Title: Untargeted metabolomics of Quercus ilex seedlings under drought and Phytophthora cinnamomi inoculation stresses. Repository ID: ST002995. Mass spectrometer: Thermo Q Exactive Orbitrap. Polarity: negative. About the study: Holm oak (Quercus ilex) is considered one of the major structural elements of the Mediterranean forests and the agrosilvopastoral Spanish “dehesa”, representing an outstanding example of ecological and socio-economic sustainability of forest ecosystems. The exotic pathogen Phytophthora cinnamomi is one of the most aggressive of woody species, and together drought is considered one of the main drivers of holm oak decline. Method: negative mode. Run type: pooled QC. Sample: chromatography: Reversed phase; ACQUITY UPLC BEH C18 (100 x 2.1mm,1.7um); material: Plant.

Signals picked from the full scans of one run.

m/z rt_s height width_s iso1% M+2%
199.804 28 4.9e6 2 - -
253.056 28 4.8e6 2 - -
160.842 28 4.8e6 2 - -
78.959 28 4.2e6 2 - -
261.037 28 3.7e6 2 - -
337.054 28 3.4e6 1 - -
213.549 28 2.8e6 1 - -
259.022 28 2.4e6 2 - -
102.056 28 2.1e6 1 - -
243.027 28 2.1e6 2 - -
339.897 28 1.9e6 1 - -
405.124 28 1.8e6 1 - -
216.525 28 1.6e6 2 - -
279.048 28 1.6e6 1 - -
303.920 28 1.5e6 1 - -
155.011 28 1.5e6 2 - -
472.166 28 1.5e6 1 - -
233.043 28 1.4e6 1 - -
266.088 28 1.3e6 2 - -
215.526 28 8.3e5 2 - -
338.077 28 8.0e6 1 - -
331.088 28 7.9e6 1 - -
271.049 28 7.0e6 1 - -
218.067 28 6.7e6 2 - -
381.084 28 5.5e6 1 - -
317.054 28 5.4e6 2 - -
226.057 28 5.4e6 2 - -
351.110 28 4.7e6 1 - -
181.072 28 4.3e6 8 - -
507.155 28 4.2e6 1 - -
187.037 28 3.9e6 2 - -
308.098 28 3.8e6 1 - -
283.049 28 3.8e6 2 - -
491.161 28 3.6e6 1 - -
471.135 28 2.8e6 2 - -
99.009 28 2.6e6 8 - -
258.981 28 2.5e6 1 - -
190.072 28 2.4e6 2 - -
260.980 28 2.4e6 1 - -
103.003 28 2.3e6 2 - -
539.138 28 2.2e6 2 - -
170.997 28 2.1e6 2 - -
325.114 28 1.9e6 1 - -
331.079 28 1.7e6 2 - -
283.066 28 1.7e6 2 - -
341.894 28 1.6e6 1 - -
559.043 28 1.6e6 2 - -
435.043 28 1.6e6 1 - -
294.083 28 1.6e6 2 - -
155.002 28 1.3e6 2 - -
281.051 28 1.2e6 3 - -
95.014 28 8.6e5 4 - -
255.072 28 8.3e5 6 - -
323.078 29 7.2e6 1 - -
149.045 29 6.9e6 2 - -
409.077 29 5.2e6 1 - -
263.017 29 4.9e6 2 - -
395.099 29 4.7e6 1 - -
151.061 29 3.9e6 3 - -
579.177 29 3.8e6 1 - -
404.103 29 3.4e6 1 - -
307.034 29 3.2e6 2 - -
138.970 29 3.1e6 2 - -
94.981 29 3.0e6 2 - -
189.040 29 2.8e6 5 - -
197.066 29 2.6e6 2 - -
170.977 29 2.5e6 1 - -
563.182 29 2.3e6 2 - -
73.029 29 2.0e6 2 - -
176.935 29 2.0e6 2 - -
125.024 29 1.8e6 6 - -
703.205 29 1.6e6 1 - -
337.044 29 1.6e6 2 - -
259.012 29 1.6e6 2 - -
243.017 29 1.4e6 3 - -
303.048 29 1.4e6 2 - -
393.082 29 1.2e6 3 - -
342.112 29 1.1e6 3 - -
171.029 29 9.2e5 4 - -
593.192 29 7.1e6 1 - -
363.110 29 6.6e6 1 - -
360.033 29 6.2e6 1 - -
409.064 29 5.3e6 1 - -
297.082 29 5.0e6 2 - -
505.177 29 4.5e6 1 - -
467.120 29 4.3e6 1 - -
334.082 29 3.8e6 2 - -
335.029 29 3.5e6 1 - -
287.044 29 3.4e6 2 - -
399.114 29 3.1e6 1 - -
431.140 29 2.9e6 2 - -
385.098 29 2.3e6 2 - -
373.135 29 1.9e6 2 - -
601.135 29 1.8e6 2 - -
183.006 29 1.6e6 3 - -
285.064 29 1.5e6 2 - -
97.959 29 1.1e6 1 - -
225.007 29 9.6e5 3 - -
503.161 29 6.2e6 2 - -
85.029 29 5.9e6 2 - -
